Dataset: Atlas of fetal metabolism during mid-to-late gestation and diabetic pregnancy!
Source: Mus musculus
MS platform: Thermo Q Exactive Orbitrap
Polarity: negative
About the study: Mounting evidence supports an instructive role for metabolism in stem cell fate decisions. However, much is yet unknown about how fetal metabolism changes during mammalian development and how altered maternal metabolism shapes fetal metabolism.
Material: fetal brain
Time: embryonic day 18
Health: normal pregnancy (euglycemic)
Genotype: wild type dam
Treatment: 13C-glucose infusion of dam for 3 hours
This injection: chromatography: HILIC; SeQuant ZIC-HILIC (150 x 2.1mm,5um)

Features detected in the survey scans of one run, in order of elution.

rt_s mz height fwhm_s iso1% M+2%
811 158.9418 5.7e4 310 - -
811 224.0468 3.2e4 21 - -
811 471.0833 2.8e4 18 - -
811 196.9264 1.6e4 237 - -
811 152.9690 1.5e4 269 - -
811 320.8932 1.4e4 129 - -
811 76.9895 1.2e4 435 - -
811 493.0651 1.2e4 14 - -
814 94.9911 1.8e5 31 - -
814 209.0997 3.3e4 25 - -
814 298.9111 2.6e4 213 - -
814 192.9173 2.0e4 262 - -
814 254.2469 1.1e4 323 - -
818 118.9495 4.7e4 251 - -
818 136.9600 2.7e4 227 - -
818 220.9341 2.2e4 257 - -
818 182.8969 2.0e4 25 - -
818 307.0775 1.2e4 107 - -
821 250.0346 7.0e4 320 - -
821 176.9399 3.8e4 300 - -
821 180.9871 1.3e4 25 - -
821 174.9158 1.1e4 275 - -
825 182.9291 3.0e4 63 - -
825 184.9355 1.8e4 49 - -
825 242.9117 1.2e4 286 - -
825 83.9922 1.1e4 299 - -
828 174.9448 2.9e4 156 - -
828 262.9014 1.1e4 25 - -
832 118.9402 9.7e4 29 - -
832 282.8534 6.2e4 29 - -
832 182.9373 5.7e4 21 - -
832 471.9581 2.1e4 25 - -
832 358.8476 1.9e4 25 - -
832 276.8454 1.5e4 25 - -
832 298.8270 1.3e4 21 - -
832 340.8436 1.1e4 18 - -
832 316.8289 9.6e3 14 - -
832 493.9403 8.9e3 18 - -
832 146.9188 8.8e3 18 - -
832 402.8112 8.7e3 18 - -
835 300.8512 2.6e4 25 - -
835 378.8405 2.0e4 21 - -
835 322.8455 1.9e4 32 - -
835 138.9301 1.7e4 29 - -
835 280.8583 1.5e4 25 - -
835 380.8293 1.4e4 39 - -
835 240.8939 1.3e4 25 - -
835 388.8170 1.3e4 25 - -
835 278.8693 1.1e4 29 - -
839 178.9011 1.7e4 285 - -
839 208.9326 1.6e4 171 - -
839 273.8890 9.1e3 67 - -
842 168.9465 1.1e4 60 - -
853 436.8238 9.4e3 18 - -
857 158.9232 1.5e5 25 - -
857 340.8370 1.4e5 29 - -
857 362.8192 4.4e4 29 - -
857 178.9132 3.4e4 25 - -
857 358.8351 3.0e4 50 - -
857 380.8168 2.2e4 29 - -
857 551.9238 1.4e4 21 - -
857 320.8593 1.1e4 21 - -
857 99.0432 1.0e4 320 - -
857 356.8019 9.9e3 14 - -
857 438.8138 9.8e3 22 - -
857 186.9021 9.8e3 21 - -
857 360.8236 9.7e3 29 - -
857 402.7986 9.7e3 21 - -
857 106.0390 9.1e3 53 - -
860 384.8009 1.5e4 25 - -
860 218.8963 9.8e3 53 - -
864 158.9739 2.5e4 310 - -
864 313.9284 8.8e3 99 - -
871 156.9529 9.6e3 159 - -
875 182.9447 3.0e4 25 - -
875 182.9789 2.6e4 25 - -
875 194.9380 2.1e4 272 - -
875 388.8886 1.1e4 235 - -
875 184.9417 1.1e4 21 - -
875 236.9193 9.8e3 183 - -
878 266.0085 9.5e3 262 - -
881 184.9505 1.8e4 74 - -
881 184.9359 1.6e4 99 - -
881 173.0433 9.3e3 231 - -
885 282.9039 1.0e4 197 - -
885 237.8691 9.4e3 116 - -
888 398.8211 6.9e4 32 - -
888 209.8910 3.0e4 25 - -
888 420.8029 1.3e4 25 - -
888 198.9067 1.2e4 28 - -
888 420.7907 1.2e4 21 - -
888 262.9014 9.1e3 77 - -
892 172.9744 1.9e4 279 - -
896 182.9371 6.8e4 17 - -
896 438.8006 1.3e4 31 - -
899 182.9293 3.0e4 60 - -
899 258.8896 1.2e4 293 - -
903 182.9333 6.1e4 28 - -
903 356.8643 8.8e3 49 - -
906 268.0691 3.2e4 269 - -
906 184.9298 1.9e4 49 - -
910 99.0065 9.1e3 46 - -
910 117.0387 9.0e3 286 - -
910 251.1632 8.8e3 116 - -
910 168.9466 8.7e3 161 - -
913 206.0446 8.8e4 320 - -
913 330.9108 1.1e4 273 - -
913 174.9722 1.0e4 266 - -
917 142.9610 2.1e4 293 - -
917 290.0147 1.6e4 273 - -
917 215.0452 1.4e4 313 - -
920 235.9515 4.5e4 165 - -
920 132.9822 2.8e4 262 - -
924 141.9643 1.8e4 296 - -
924 478.7865 8.8e3 31 - -
927 182.9360 7.1e4 42 - -
927 182.9860 5.8e4 17 - -
927 150.9360 9.9e3 255 - -
927 354.9012 8.9e3 161 - -
931 297.1507 1.5e4 317 - -
934 156.9409 1.3e5 310 - -
934 234.9241 1.2e4 157 - -
934 75.9928 1.2e4 300 - -
934 296.8797 9.1e3 35 - -
934 186.9632 8.9e3 188 - -
945 127.0380 9.9e3 227 - -
945 377.1390 9.6e3 245 - -
949 120.0434 8.8e3 70 - -
952 188.9524 1.7e4 259 - -
952 262.9052 1.7e4 102 - -
952 94.9817 1.1e4 32 - -
952 166.0596 1.0e4 303 - -
952 356.8643 8.7e3 73 - -
955 140.9634 1.3e5 310 - -
959 182.9331 5.9e4 21 - -
959 148.9597 2.5e4 266 - -
959 184.9505 2.1e4 164 - -
959 165.9412 1.1e4 307 - -
959 167.0516 9.5e3 290 - -
963 406.8991 9.5e4 232 21 -
963 430.8695 1.2e4 249 - -
963 350.8917 1.2e4 217 - -
963 372.9118 8.9e3 171 - -
966 316.8797 1.1e4 199 - -
966 348.8584 9.9e3 164 - -
966 210.9241 9.5e3 178 - -
969 214.9316 1.5e4 273 - -
969 330.8570 9.3e3 140 - -
973 314.8835 8.5e4 217 - -
973 182.9426 1.9e4 38 - -
973 436.8229 1.1e4 185 - -
973 284.0464 8.9e3 252 - -
976 328.9224 1.7e5 217 - -
976 392.8603 3.0e4 203 29 -
976 212.9483 1.9e4 185 - -
976 276.9239 1.5e4 164 - -
976 272.9144 1.3e4 189 - -
976 133.0162 9.3e3 299 - -
980 182.9864 6.1e4 24 - -
980 182.9912 4.9e4 14 - -
980 329.9218 3.0e4 217 - -
980 414.8418 2.2e4 228 - -
980 238.9465 1.7e4 290 - -
980 138.9807 1.1e4 220 - -
980 94.9755 9.1e3 119 - -
980 190.9166 8.7e3 249 - -
983 183.0274 3.1e4 24 - -
987 158.0800 1.2e4 495 - -
987 173.9679 1.1e4 198 - -
987 156.9467 1.0e4 238 - -
990 198.9474 1.4e4 181 - -
990 328.8849 1.2e4 121 - -
990 94.9695 1.2e4 45 - -
990 370.8901 1.1e4 139 - -
990 370.8494 9.8e3 188 - -
994 251.9451 2.6e4 192 - -
994 305.9918 1.4e4 259 - -
994 408.8971 1.2e4 175 - -
997 372.8733 2.0e4 196 - -
997 447.9924 1.2e4 171 - -
997 173.1162 9.1e3 245 - -
997 237.1322 9.0e3 320 - -
997 211.1429 8.8e3 80 - -
1001 330.9193 2.0e4 182 - -
1001 270.8910 1.4e4 147 - -
1001 232.9349 1.3e4 192 - -
1004 154.9576 5.1e4 216 - -
1004 152.9814 2.4e4 181 - -
1004 255.9166 1.7e4 202 - -
1004 172.9151 1.4e4 286 - -
1008 168.9590 2.3e4 195 - -
1008 312.9078 1.5e4 143 - -
1008 292.9141 1.4e4 143 - -
1008 288.0682 1.3e4 167 - -
1011 315.8829 1.7e4 212 - -
1011 234.9305 1.6e4 276 - -
1011 256.9139 1.2e4 212 - -
1011 388.8506 1.1e4 178 - -
1011 394.8562 1.0e4 163 - -
1011 256.8884 1.0e4 235 - -
1014 182.9338 7.3e4 24 - -
1014 182.9918 3.4e4 20 - -
1014 123.9444 2.6e4 42 - -
1014 252.9417 2.5e4 206 - -
1014 184.9302 2.4e4 41 - -
1014 118.0070 1.4e4 223 - -
1014 194.9623 1.3e4 139 - -
1014 94.9813 1.0e4 62 - -
1018 254.9171 1.4e5 230 - -
1018 238.8895 1.9e4 38 - -
1021 166.0753 1.0e4 323 - -
1025 184.9857 2.5e4 108 - -
1025 280.9032 2.2e4 283 - -
1025 288.8930 1.7e4 223 - -
1025 299.8612 1.4e4 31 - -
1025 160.9077 1.1e4 31 - -
1025 155.0692 9.8e3 300 - -
1025 410.8323 8.7e3 139 - -
1032 182.9806 2.3e4 97 - -
1032 182.9960 1.4e4 66 - -
1032 158.9066 1.4e4 38 - -
1035 156.9061 2.9e4 52 - -
1035 154.9701 2.4e4 160 - -
1035 232.9474 1.7e4 136 - -
1035 146.9852 9.4e3 136 - -
1039 316.0423 1.1e4 283 - -
1039 228.2029 8.8e3 153 - -
1042 183.0281 3.7e4 24 - -
1042 336.8654 2.5e4 213 - -
1042 238.8866 1.1e4 21 - -
1042 127.0380 9.6e3 48 - -
1046 354.8758 5.8e4 205 - -
1046 182.9451 2.7e4 28 - -
1046 276.8992 2.7e4 139 - -
1046 254.9289 1.6e4 149 - -
1046 224.9457 1.4e4 156 - -
1046 184.9417 9.8e3 14 - -
1049 192.9736 1.7e4 177 - -
1053 180.9560 1.3e5 290 - -
1053 344.8501 1.2e4 48 - -
1053 520.8048 1.2e4 142 - -
1053 320.8880 1.1e4 118 - -
1053 234.9551 1.0e4 55 - -
1056 194.9502 1.2e5 202 - -
1056 296.8801 1.4e4 135 - -
1056 442.8275 1.1e4 34 - -
1056 112.9972 1.1e4 317 - -
1056 304.9179 9.8e3 192 - -
1059 222.9130 9.7e4 290 - -
1059 376.8575 4.4e4 86 - -
1059 183.0274 3.1e4 35 - -
1059 316.8908 2.6e4 52 - -
1059 260.9216 1.9e4 52 - -
1059 247.9099 1.9e4 34 - -
1059 258.9458 1.3e4 93 - -
1063 189.9565 2.1e4 290 - -
1063 206.9353 1.9e4 290 - -
1063 107.0482 1.0e4 296 - -
1063 346.8741 1.0e4 227 - -
1063 148.0594 9.8e3 333 - -
1063 209.0885 9.2e3 296 - -
1066 234.9428 5.3e4 73 - -
1066 294.9092 5.2e4 128 - -
1066 272.0167 2.8e4 313 - -
1066 181.9566 1.7e4 290 - -
1066 300.9019 1.1e4 219 - -
1066 282.9033 9.7e3 45 - -
1066 206.9091 9.0e3 38 - -
1070 182.9553 6.6e4 156 - -
1070 224.9135 4.5e4 96 - -
1070 182.9443 2.6e4 24 - -
1070 306.8949 2.4e4 65 - -
1070 288.8844 2.3e4 48 - -
1070 332.8710 1.2e4 38 - -
1070 271.9059 9.4e3 20 - -
1070 184.9415 8.6e3 17 - -
1073 246.9278 1.2e5 66 13 17
1073 312.0088 6.5e4 76 - -
1073 290.0270 4.5e4 297 - -
1073 377.9799 4.5e4 48 - -
1073 262.9056 4.3e4 55 - -
1073 460.8391 2.1e4 55 - -
1073 184.9522 2.1e4 17 - -
1073 342.8701 2.0e4 52 - -
1073 382.8624 1.9e4 27 - -
1073 227.9137 1.3e4 38 - -
1073 292.9051 1.1e4 41 - -
1073 156.9498 9.7e3 283 - -
1073 393.9536 9.6e3 38 - -
1076 200.9552 1.3e5 79 - -
1076 312.8993 6.4e4 52 - -
1076 328.8764 6.2e4 48 - -
1076 300.9143 4.0e4 48 - -
1076 264.9063 3.5e4 48 - -
1076 448.8337 2.7e4 34 - -
1076 426.8515 2.3e4 41 - -
1076 286.9202 2.1e4 41 - -
1076 323.8714 1.3e4 38 - -
1076 298.9380 1.2e4 52 - -
1076 386.8593 1.1e4 38 - -
1076 120.9944 9.1e3 241 - -
1080 266.9271 1.1e5 58 - -
1080 394.8470 4.8e4 31 - -
1080 352.8912 4.4e4 38 - -
1080 434.8392 3.5e4 24 - -
1080 378.8703 3.1e4 24 - -
1080 318.8854 2.6e4 17 - -
1080 239.9273 2.6e4 27 - -
1080 500.8095 2.6e4 21 - -
1080 421.8467 2.5e4 14 - -
1080 417.9723 2.4e4 41 - -
1080 330.8780 2.0e4 24 - -
1080 474.8283 1.9e4 14 - -
1080 483.9430 1.7e4 31 - -
1080 109.0387 1.6e4 72 - -
1080 406.8779 1.5e4 24 - -
1080 295.9204 1.2e4 34 - -
1083 332.8984 6.7e4 24 - -
1083 250.9185 6.3e4 24 - -
1083 311.8886 5.4e4 27 - -
1083 306.9193 4.9e4 31 - -
1083 418.8630 4.3e4 24 - -
1083 370.8696 3.2e4 27 - -
1083 371.8671 3.1e4 17 - -
1083 283.9042 2.9e4 28 - -
1083 388.8621 2.9e4 14 - -
1083 146.9638 2.9e4 31 - -
1083 338.8821 2.8e4 14 - -
1083 304.8989 2.4e4 21 - -
1083 441.8420 2.3e4 14 - -
1083 320.9004 2.1e4 24 - -
1083 292.9089 2.1e4 24 - -
1083 436.8408 2.0e4 24 - -
1083 589.9065 1.6e4 14 - -
1083 335.8801 1.6e4 27 - -
1083 454.8356 1.6e4 41 - -
1083 240.9477 1.2e4 31 - -
1087 372.8903 9.5e4 24 - -
1087 356.8819 9.3e4 21 - -
1087 303.9001 8.7e4 17 - -
1087 336.8859 7.0e4 24 27 -
1087 438.8615 6.3e4 27 - -
1087 397.8558 6.1e4 21 - -
1087 291.8929 6.1e4 21 - -
1087 344.8739 5.3e4 21 - -
1087 364.8699 4.8e4 21 - -
1087 478.8537 4.7e4 24 - -
1087 442.8485 4.5e4 27 - -
1087 450.8380 4.5e4 24 - -
1087 503.8192 3.7e4 34 - -
1087 363.8790 2.7e4 14 - -
1087 313.9000 2.3e4 34 - -
1087 661.7703 2.0e4 20 - -
1087 513.8177 1.9e4 31 - -
1087 524.8265 1.8e4 21 - -
1087 416.8606 1.8e4 21 - -
1087 469.8415 1.8e4 14 - -
1087 357.3831 1.7e4 14 - -
1087 544.8244 1.7e4 17 - -
1087 606.7732 1.6e4 14 - -
1087 210.0783 1.5e4 27 - -
1090 409.8638 7.2e4 27 - -
1090 389.8668 6.9e4 24 - -
1090 366.8823 6.3e4 34 - -
1090 548.8119 6.3e4 20 - -
1090 462.8455 6.1e4 24 - -
1090 495.8308 6.0e4 27 - -
1090 515.8269 5.4e4 24 - -
1090 373.8822 5.2e4 21 - -
1090 419.8633 5.1e4 27 - -
1090 568.8087 4.9e4 24 - -
1090 399.8671 4.4e4 28 - -
1090 417.8520 4.3e4 31 - -
1090 523.8151 4.1e4 34 - -
1090 333.8957 4.1e4 34 - -
1090 485.8345 4.0e4 24 - -
1090 384.8730 3.8e4 24 - -
1090 556.8008 3.6e4 31 - -
1090 576.7970 3.2e4 20 - -
1090 346.8852 3.1e4 24 - -
1090 470.8332 2.8e4 31 - -
1090 441.8601 2.8e4 31 - -
1090 735.7417 2.6e4 17 - -
1090 621.7892 2.4e4 17 - -
1090 674.7687 2.2e4 24 - -
1090 331.8912 2.0e4 14 - -
1090 670.7504 1.9e4 14 - -
1090 449.8406 1.9e4 14 - -
1090 482.8220 1.7e4 48 - -
1090 127.0744 1.6e4 529 - -
1090 496.3325 1.6e4 17 - -
1090 406.8669 1.5e4 17 - -
1090 619.7826 1.4e4 24 - -
1090 199.0955 1.2e4 156 - -
1094 348.3846 9.2e4 28 45 -
1094 505.8299 4.9e4 28 - -
1094 386.8776 4.7e4 28 - -
1094 538.8160 4.6e4 28 - -
1094 452.8485 4.5e4 28 - -
1094 101.9788 3.5e4 48 - -
